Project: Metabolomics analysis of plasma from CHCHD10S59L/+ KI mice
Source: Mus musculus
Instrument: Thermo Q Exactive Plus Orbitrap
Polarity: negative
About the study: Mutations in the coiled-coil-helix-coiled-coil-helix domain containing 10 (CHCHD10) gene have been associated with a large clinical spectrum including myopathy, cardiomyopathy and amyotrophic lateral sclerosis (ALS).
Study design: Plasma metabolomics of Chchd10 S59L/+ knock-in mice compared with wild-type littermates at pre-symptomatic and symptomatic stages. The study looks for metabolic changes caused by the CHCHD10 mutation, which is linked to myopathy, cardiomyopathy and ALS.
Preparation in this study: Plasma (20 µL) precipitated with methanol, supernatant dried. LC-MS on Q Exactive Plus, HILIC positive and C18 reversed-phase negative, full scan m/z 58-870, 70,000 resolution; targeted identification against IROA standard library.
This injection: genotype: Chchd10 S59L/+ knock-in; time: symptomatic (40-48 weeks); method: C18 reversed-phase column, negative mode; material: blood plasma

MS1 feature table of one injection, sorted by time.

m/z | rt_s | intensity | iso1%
381.812 | 54 | 7.0e5 | -
256.060 | 54 | 6.8e5 | -
209.030 | 54 | 6.6e5 | -
178.884 | 54 | 6.6e5 | -
259.023 | 54 | 6.5e5 | -
365.921 | 54 | 6.4e5 | -
102.956 | 54 | 6.0e5 | -
269.055 | 54 | 5.7e5 | -
316.854 | 54 | 5.7e5 | -
197.895 | 54 | 5.6e5 | -
267.945 | 54 | 5.5e5 | -
331.055 | 54 | 4.3e5 | -
383.967 | 54 | 4.2e5 | -
381.085 | 54 | 3.9e5 | -
333.060 | 54 | 3.8e5 | -
169.954 | 54 | 3.2e5 | -
353.090 | 54 | 3.1e5 | -
548.817 | 54 | 3.0e5 | -
231.955 | 54 | 2.6e5 | -
341.944 | 54 | 1.6e5 | -
302.993 | 54 | 1.0e6 | -
319.812 | 54 | 9.4e5 | -
172.898 | 54 | 8.8e5 | -
136.917 | 54 | 6.7e5 | -
212.887 | 54 | 6.6e5 | -
341.895 | 54 | 6.3e5 | -
228.861 | 54 | 5.6e5 | -
321.809 | 54 | 5.5e5 | -
261.806 | 54 | 4.9e5 | -
339.898 | 54 | 4.7e5 | -
189.988 | 54 | 4.6e5 | -
380.006 | 54 | 4.6e5 | -
188.866 | 54 | 4.5e5 | -
334.992 | 54 | 3.2e5 | -
149.008 | 54 | 3.2e5 | -
257.055 | 54 | 3.0e5 | -
349.995 | 54 | 2.9e5 | -
258.892 | 54 | 2.6e5 | -
174.886 | 54 | 2.4e5 | -
353.037 | 54 | 2.4e5 | -
191.019 | 54 | 2.3e5 | -
190.861 | 54 | 2.3e5 | -
191.985 | 54 | 2.2e5 | -
211.970 | 54 | 2.0e5 | -
307.915 | 54 | 1.8e5 | -
262.987 | 54 | 6.0e5 | -
256.895 | 54 | 4.6e5 | -
112.895 | 54 | 4.2e5 | -
230.858 | 54 | 3.8e5 | -
152.883 | 54 | 3.7e5 | -
225.828 | 54 | 3.1e5 | -
292.073 | 54 | 3.1e5 | -
168.857 | 54 | 2.4e5 | -
287.927 | 54 | 2.2e5 | -
271.034 | 54 | 1.8e5 | -
171.006 | 55 | 8.9e5 | -
255.060 | 55 | 2.3e5 | -
278.055 | 55 | 3.2e5 | -
118.898 | 55 | 2.3e5 | -
165.843 | 56 | 3.8e5 | -
240.099 | 56 | 2.2e5 | -
197.882 | 56 | 2.0e5 | -
377.086 | 56 | 7.0e5 | -
158.846 | 56 | 3.9e5 | -
160.837 | 56 | 2.2e5 | -
321.966 | 56 | 8.0e5 | -
216.064 | 56 | 5.1e5 | -
197.056 | 56 | 2.8e5 | -
379.083 | 56 | 2.6e5 | -
178.063 | 56 | 1.6e5 | -
339.933 | 56 | 6.8e5 | -
171.077 | 56 | 6.6e5 | -
351.001 | 56 | 5.3e5 | -
377.906 | 56 | 5.2e5 | -
453.125 | 56 | 5.1e5 | -
310.982 | 56 | 5.0e5 | -
375.909 | 56 | 4.7e5 | -
285.990 | 56 | 4.6e5 | -
295.008 | 56 | 4.6e5 | -
341.929 | 56 | 4.4e5 | -
273.026 | 56 | 4.4e5 | -
144.923 | 56 | 4.0e5 | -
357.009 | 56 | 3.9e5 | -
319.812 | 56 | 3.3e5 | -
431.143 | 56 | 2.9e5 | -
372.983 | 56 | 2.8e5 | -
289.000 | 56 | 2.5e5 | -
469.099 | 56 | 2.5e5 | -
323.964 | 56 | 2.5e5 | -
344.937 | 56 | 2.1e5 | -
137.035 | 56 | 1.8e5 | -
257.811 | 57 | 9.8e5 | -
216.928 | 57 | 8.8e5 | -
196.894 | 57 | 4.9e5 | -
99.924 | 57 | 4.6e5 | -
261.806 | 57 | 3.9e5 | -
308.099 | 57 | 3.8e5 | -
188.866 | 57 | 3.2e5 | -
232.902 | 57 | 3.1e5 | -
68.994 | 57 | 3.1e5 | -
247.094 | 57 | 2.5e5 | -
390.734 | 57 | 1.8e5 | -
178.843 | 57 | 8.6e5 | -
180.841 | 57 | 7.9e5 | -
80.974 | 57 | 3.0e5 | -
197.022 | 58 | 8.1e5 | -
102.018 | 58 | 4.7e5 | -
82.971 | 58 | 1.9e5 | -
80.915 | 58 | 9.8e5 | -
229.012 | 58 | 5.3e5 | -
199.019 | 58 | 3.4e5 | -
151.873 | 58 | 2.3e5 | -
208.837 | 58 | 1.7e5 | -
138.889 | 58 | 9.4e5 | -
195.738 | 58 | 1.6e5 | -
247.750 | 59 | 4.0e5 | -
173.842 | 59 | 4.5e5 | -
162.834 | 59 | 2.7e5 | -
206.789 | 59 | 1.9e5 | -
167.836 | 59 | 1.8e5 | -
152.871 | 59 | 2.9e5 | -
208.811 | 59 | 2.2e5 | -
249.789 | 59 | 1.8e5 | -
242.758 | 60 | 3.4e5 | -
251.787 | 60 | 2.7e5 | -
134.935 | 60 | 1.8e5 | -
206.840 | 60 | 1.9e5 | -
61.987 | 60 | 5.0e5 | -
283.710 | 60 | 4.8e5 | -
253.784 | 60 | 1.8e5 | -
110.984 | 60 | 1.7e5 | -
287.706 | 60 | 1.1e6 | -
176.836 | 60 | 1.1e6 | -
99.924 | 60 | 4.8e5 | -
289.703 | 60 | 4.4e5 | -
156.865 | 60 | 3.9e5 | -
175.839 | 60 | 3.7e5 | -
213.802 | 60 | 3.1e5 | -
118.898 | 60 | 2.4e5 | -
170.847 | 60 | 2.2e5 | -
197.880 | 60 | 2.0e5 | -
211.805 | 61 | 1.0e6 | -
210.808 | 61 | 2.8e5 | -
276.914 | 61 | 2.3e5 | -
237.765 | 61 | 5.3e5 | -
99.924 | 62 | 5.3e5 | -
213.017 | 62 | 1.7e5 | -
154.868 | 62 | 7.1e5 | -
203.844 | 62 | 4.0e5 | -
257.879 | 62 | 3.2e5 | -
478.530 | 63 | 6.4e5 | -
161.849 | 63 | 1.1e6 | -
438.574 | 63 | 5.2e5 | -
343.681 | 63 | 2.7e5 | -
187.108 | 63 | 2.0e5 | -
480.527 | 64 | 6.3e5 | -
476.533 | 64 | 5.4e5 | -
146.081 | 64 | 3.9e5 | -
341.684 | 64 | 3.6e5 | -
115.003 | 64 | 3.4e5 | -
211.830 | 64 | 3.0e5 | -
474.535 | 64 | 1.8e5 | -
524.477 | 64 | 1.7e5 | -
482.524 | 64 | 3.3e5 | -
118.898 | 64 | 2.4e5 | -
259.876 | 64 | 1.9e5 | -
416.686 | 64 | 1.7e5 | -
462.556 | 64 | 3.4e5 | -
173.056 | 65 | 4.1e5 | -
144.869 | 65 | 2.6e5 | -
179.841 | 65 | 9.0e5 | -
168.831 | 65 | 3.6e5 | -
418.683 | 65 | 3.2e5 | -
420.679 | 65 | 3.2e5 | -
464.553 | 65 | 2.4e5 | -
340.684 | 65 | 2.2e5 | -
169.833 | 65 | 1.7e5 | -
177.844 | 65 | 9.2e5 | -
191.019 | 65 | 7.8e5 | -
181.838 | 65 | 3.4e5 | -
146.866 | 65 | 3.1e5 | -
141.867 | 65 | 2.6e5 | -
234.820 | 65 | 2.5e5 | -
457.600 | 65 | 2.4e5 | -
460.559 | 65 | 2.4e5 | -
440.571 | 65 | 1.8e5 | -
459.598 | 65 | 1.7e5 | -
416.609 | 65 | 8.1e5 | -
420.603 | 65 | 6.5e5 | -
324.765 | 65 | 2.5e5 | -
422.677 | 65 | 2.4e5 | -
455.603 | 65 | 2.0e5 | -
120.898 | 65 | 2.0e5 | -
159.859 | 66 | 9.9e5 | -
166.835 | 66 | 7.3e5 | -
219.862 | 66 | 3.3e5 | -
318.705 | 66 | 2.3e5 | -
159.844 | 66 | 2.2e5 | -
161.856 | 66 | 2.1e5 | -
154.898 | 66 | 4.6e5 | -
415.648 | 66 | 4.1e5 | -
312.739 | 66 | 4.0e5 | -
316.707 | 66 | 3.2e5 | -
422.600 | 66 | 2.9e5 | -
221.902 | 66 | 2.2e5 | -
339.686 | 66 | 2.2e5 | -
125.872 | 66 | 8.8e5 | -
127.869 | 66 | 6.8e5 | -
144.922 | 66 | 5.7e5 | -
146.045 | 66 | 4.9e5 | -
304.707 | 66 | 4.2e5 | -
414.612 | 66 | 3.7e5 | -
156.895 | 66 | 3.3e5 | -
306.704 | 66 | 3.1e5 | -
217.083 | 66 | 2.6e5 | -
196.842 | 66 | 2.0e5 | -
143.864 | 66 | 1.6e5 | -
417.644 | 66 | 1.6e5 | -
187.873 | 66 | 6.6e5 | -
413.651 | 66 | 6.0e5 | -
124.890 | 66 | 5.6e5 | -
411.653 | 66 | 4.9e5 | -
303.921 | 66 | 3.9e5 | -
316.733 | 66 | 2.4e5 | -
368.679 | 66 | 2.2e5 | -
271.738 | 66 | 1.8e5 | -
436.577 | 67 | 1.1e6 | -
418.606 | 67 | 9.2e5 | -
314.736 | 67 | 4.7e5 | -
322.768 | 67 | 2.8e5 | -
409.657 | 67 | 2.7e5 | -
113.023 | 67 | 1.9e5 | -
430.586 | 67 | 6.9e5 | -
243.791 | 67 | 6.4e5 | -
189.870 | 67 | 4.7e5 | -
353.914 | 67 | 3.3e5 | -
131.045 | 67 | 2.9e5 | -
302.710 | 67 | 2.8e5 | -
277.771 | 67 | 2.5e5 | -
213.873 | 67 | 2.5e5 | -
370.676 | 67 | 1.7e5 | -
241.793 | 68 | 9.5e5 | -
349.961 | 68 | 3.3e5 | -
355.911 | 68 | 2.9e5 | -
293.742 | 68 | 2.7e5 | -
305.919 | 68 | 2.7e5 | -
140.985 | 68 | 2.3e5 | -
88.039 | 68 | 2.2e5 | -
184.072 | 68 | 1.8e5 | -
127.873 | 68 | 1.7e5 | -
122.975 | 68 | 1.7e5 | -
124.990 | 68 | 9.5e5 | -
152.995 | 68 | 4.9e5 | -
301.728 | 68 | 3.8e5 | -
272.909 | 68 | 1.9e5 | -
118.926 | 68 | 5.4e5 | -
197.902 | 68 | 4.7e5 | -
227.894 | 68 | 3.9e5 | -
308.886 | 68 | 2.9e5 | -
314.711 | 68 | 2.4e5 | -
251.822 | 68 | 2.4e5 | -
123.901 | 68 | 2.2e5 | -
174.886 | 68 | 2.2e5 | -
310.883 | 68 | 2.1e5 | -
275.917 | 68 | 1.9e5 | -
208.824 | 68 | 1.7e5 | -
219.845 | 68 | 1.6e5 | -
225.897 | 69 | 9.4e5 | -
160.024 | 69 | 9.2e5 | 10
262.077 | 69 | 2.8e5 | 22
279.768 | 69 | 2.0e5 | -
283.055 | 69 | 2.0e5 | -
225.061 | 69 | 2.0e5 | -
318.940 | 69 | 1.8e5 | -
300.731 | 69 | 1.8e5 | -
199.899 | 69 | 1.8e5 | -
488.868 | 69 | 1.6e5 | -
99.924 | 69 | 6.6e5 | -
504.837 | 69 | 3.9e5 | -
506.834 | 69 | 3.8e5 | -
417.928 | 69 | 2.2e5 | -
196.895 | 69 | 1.6e5 | -
327.966 | 69 | 7.4e5 | 9
216.853 | 69 | 2.9e5 | -
486.871 | 69 | 2.6e5 | -
473.865 | 69 | 2.4e5 | -
114.933 | 69 | 9.7e5 | -
148.043 | 69 | 4.6e5 | -
222.830 | 69 | 3.2e5 | -
471.868 | 69 | 2.3e5 | -
337.995 | 69 | 2.1e5 | -
102.956 | 69 | 1.8e5 | -
437.931 | 69 | 1.7e5 | -
224.827 | 70 | 3.3e5 | -
207.931 | 70 | 2.8e5 | -
401.954 | 70 | 7.7e5 | 16
118.932 | 70 | 2.1e5 | -
255.060 | 70 | 4.8e5 | -
381.969 | 70 | 3.0e5 | -
113.023 | 70 | 2.4e5 | -
450.895 | 71 | 3.7e5 | -
710.980 | 71 | 2.6e5 | -
331.996 | 71 | 2.5e5 | -
441.926 | 71 | 2.0e5 | -
243.062 | 71 | 1.0e6 | -
111.019 | 71 | 8.6e5 | -
235.926 | 71 | 3.6e5 | -
453.922 | 71 | 3.4e5 | -
288.998 | 71 | 2.7e5 | -
94.980 | 71 | 2.6e5 | -
460.923 | 71 | 2.5e5 | -
286.993 | 71 | 2.1e5 | -
271.034 | 71 | 1.8e5 | -
283.995 | 71 | 1.8e5 | -
451.925 | 71 | 3.5e5 | -
379.972 | 72 | 9.3e5 | -
116.034 | 72 | 5.8e5 | -
724.975 | 72 | 4.2e5 | 30
600.063 | 72 | 2.1e5 | -
171.040 | 72 | 1.8e5 | -
329.040 | 72 | 9.9e5 | -
244.066 | 72 | 1.7e5 | -
532.944 | 72 | 1.6e5 | -
215.886 | 72 | 8.9e5 | -
223.918 | 72 | 2.1e5 | -
89.001 | 72 | 2.1e5 | -
333.004 | 72 | 6.3e5 | -
630.992 | 72 | 4.9e5 | 31
180.920 | 72 | 1.9e5 | -
283.104 | 72 | 1.9e5 | -
233.947 | 72 | 1.6e5 | -
184.985 | 73 | 3.5e5 | -
146.982 | 73 | 3.1e5 | -
89.046 | 73 | 3.1e5 | -
131.009 | 73 | 2.4e5 | -
412.991 | 73 | 2.4e5 | -
144.029 | 73 | 2.2e5 | -
267.945 | 73 | 2.2e5 | -
89.001 | 73 | 5.5e5 | -
360.999 | 73 | 3.1e5 | -
456.009 | 73 | 2.7e5 | -
786.976 | 73 | 2.1e5 | -
201.038 | 73 | 5.6e5 | -
692.006 | 73 | 4.1e5 | -
547.151 | 73 | 3.7e5 | -
126.904 | 73 | 3.3e5 | -
271.004 | 73 | 2.7e5 | -
234.976 | 73 | 2.5e5 | -
576.971 | 73 | 2.1e5 | -
189.088 | 73 | 2.0e5 | -
658.069 | 74 | 1.1e6 | 34
687.003 | 74 | 7.8e5 | -
579.084 | 74 | 5.2e5 | -
506.995 | 74 | 2.8e5 | -
88.038 | 74 | 2.5e5 | -
376.021 | 74 | 2.0e5 | -
273.065 | 74 | 1.8e5 | -
161.008 | 74 | 1.6e5 | -
672.064 | 74 | 6.3e5 | 26
508.995 | 74 | 3.5e5 | -
343.826 | 74 | 2.1e5 | -
507.997 | 74 | 1.9e5 | -
137.891 | 74 | 9.1e5 | -
216.070 | 74 | 7.7e5 | -
71.012 | 74 | 5.7e5 | -
426.986 | 74 | 3.1e5 | -
245.967 | 74 | 2.6e5 | -
607.133 | 74 | 2.6e5 | -
117.018 | 74 | 2.3e5 | -
367.011 | 74 | 1.9e5 | -
244.968 | 74 | 6.7e5 | -
103.002 | 74 | 2.8e5 | -
199.978 | 74 | 2.3e5 | -
81.629 | 74 | 1.9e5 | -
97.468 | 74 | 1.8e5 | -
269.088 | 75 | 3.9e5 | -
100.925 | 75 | 3.3e5 | -
235.557 | 75 | 1.9e5 | -
187.001 | 75 | 1.8e5 | -
132.899 | 75 | 1.1e6 | -
132.029 | 75 | 3.5e5 | -
157.061 | 75 | 3.3e5 | -
125.000 | 75 | 2.8e5 | -
88.038 | 75 | 2.8e5 | -
245.972 | 75 | 2.5e5 | -
138.889 | 75 | 2.8e5 | -
632.093 | 75 | 2.1e5 | -
97.930 | 75 | 1.7e5 | -
278.125 | 75 | 4.8e5 | -
241.974 | 75 | 3.9e5 | -
144.959 | 75 | 3.3e5 | -
445.579 | 75 | 2.8e5 | -
607.161 | 75 | 1.7e5 | -
674.041 | 76 | 5.8e5 | -
187.072 | 76 | 5.2e5 | -
373.009 | 76 | 5.0e5 | -
209.030 | 76 | 3.2e5 | -
78.971 | 76 | 2.5e5 | -
65.280 | 76 | 1.7e5 | -
315.042 | 76 | 1.0e6 | -
